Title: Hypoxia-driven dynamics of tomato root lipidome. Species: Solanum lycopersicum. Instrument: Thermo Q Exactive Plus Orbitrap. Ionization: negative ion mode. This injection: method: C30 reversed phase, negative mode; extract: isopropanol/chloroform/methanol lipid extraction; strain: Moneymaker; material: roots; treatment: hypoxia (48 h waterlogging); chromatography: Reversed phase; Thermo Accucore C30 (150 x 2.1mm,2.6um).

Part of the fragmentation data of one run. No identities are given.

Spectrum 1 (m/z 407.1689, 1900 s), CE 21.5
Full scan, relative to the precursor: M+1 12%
mz[112.9843]=100
mz[68.9943]=9
mz[256.9926]=2
mz[208.8325]=2
mz[145.0547]=2

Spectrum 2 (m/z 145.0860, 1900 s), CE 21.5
mz[115.9194]=100
mz[100.9322]=36
mz[145.0860]=30
mz[101.0593]=25
mz[83.0487]=24
mz[99.0801]=20
mz[116.9193]=12
mz[92.9103]=4
mz[99.9241]=4
mz[103.8778]=3
mz[131.0761]=3

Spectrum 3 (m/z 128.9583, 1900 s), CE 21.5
mz[85.0280]=100
mz[71.0174]=83
mz[101.0230]=24
mz[61.9866]=22
mz[72.9442]=16
mz[91.0212]=15

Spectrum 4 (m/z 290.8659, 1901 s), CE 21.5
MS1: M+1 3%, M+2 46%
mz[258.8757]=100
mz[164.8879]=11
mz[258.8477]=3
mz[290.8666]=3
mz[258.9041]=2
mz[112.9842]=2
mz[55.0203]=1
mz[54.9891]=1

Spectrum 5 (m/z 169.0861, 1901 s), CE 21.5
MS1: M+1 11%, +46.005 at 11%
mz[125.0959]=100
mz[169.0862]=48
mz[71.0487]=12
mz[97.0646]=8
mz[125.0594]=7
mz[123.0804]=7
mz[126.1002]=4
mz[134.8643]=3

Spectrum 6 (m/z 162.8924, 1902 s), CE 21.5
mz[162.8926]=100
mz[119.0487]=7
mz[118.9914]=6
mz[119.0126]=2

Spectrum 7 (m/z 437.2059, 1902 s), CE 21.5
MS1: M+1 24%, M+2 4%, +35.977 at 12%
mz[112.9842]=100
mz[68.9942]=9

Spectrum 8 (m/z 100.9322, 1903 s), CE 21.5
mz[100.9322]=100
mz[94.8720]=2
mz[69.0206]=2

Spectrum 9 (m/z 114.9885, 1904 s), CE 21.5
mz[68.9942]=100
mz[99.9243]=44
mz[70.9999]=15
mz[97.9298]=10
mz[114.9888]=5
mz[70.9919]=4
mz[80.1095]=3
mz[79.9854]=3

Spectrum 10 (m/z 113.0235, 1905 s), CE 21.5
mz[68.9942]=100
mz[59.0487]=2

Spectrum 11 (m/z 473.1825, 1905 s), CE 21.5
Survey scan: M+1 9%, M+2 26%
mz[112.9843]=100
mz[68.9830]=77
mz[68.9788]=33
mz[68.9942]=10
mz[417.9713]=4
mz[131.9039]=4
mz[117.8702]=4
mz[268.3043]=4
mz[90.0507]=4

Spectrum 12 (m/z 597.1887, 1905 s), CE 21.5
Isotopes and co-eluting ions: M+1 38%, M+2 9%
mz[158.9744]=100
mz[115.9193]=40
mz[112.9842]=16
mz[100.9322]=13
mz[505.5026]=5
mz[255.8614]=5
mz[373.9689]=5
mz[91.0206]=4
mz[382.7866]=4
mz[177.8850]=3
